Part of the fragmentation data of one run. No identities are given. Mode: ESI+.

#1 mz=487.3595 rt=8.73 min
487.361 100
311.293 20
312.298 4
283.261 2

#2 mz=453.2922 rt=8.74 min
453.292 100
333.189 7
144.075 7
309.277 7
133.087 6
450.784 6
451.290 5

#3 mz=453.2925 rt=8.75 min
453.291 100
309.279 8
450.787 7
333.190 7
177.113 6
133.087 6
450.285 5
433.190 5

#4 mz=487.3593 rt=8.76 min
487.360 100
311.294 12
312.295 3

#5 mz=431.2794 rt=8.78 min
431.281 100
311.295 38
428.771 16
429.319 15
312.298 14
177.114 9
428.278 7

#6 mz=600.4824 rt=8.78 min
311.294 100
215.128 87
600.483 24
312.298 21
216.131 9

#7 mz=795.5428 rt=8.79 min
795.543 100
793.526 1

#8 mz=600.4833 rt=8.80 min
311.295 100
215.128 81
312.298 22
600.483 22
216.131 11

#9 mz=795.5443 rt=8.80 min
795.544 100

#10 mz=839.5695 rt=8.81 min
839.572 100

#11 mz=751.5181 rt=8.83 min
751.518 100

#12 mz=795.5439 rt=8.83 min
795.544 100
792.601 1

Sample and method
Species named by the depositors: Homo sapiens
Mass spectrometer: maXis
Preparation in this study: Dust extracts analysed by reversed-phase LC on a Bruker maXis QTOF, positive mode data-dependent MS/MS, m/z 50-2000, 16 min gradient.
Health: no asthma
Material: child mattress dust
Title: Mattress Dust
Tags: asthma
Accession: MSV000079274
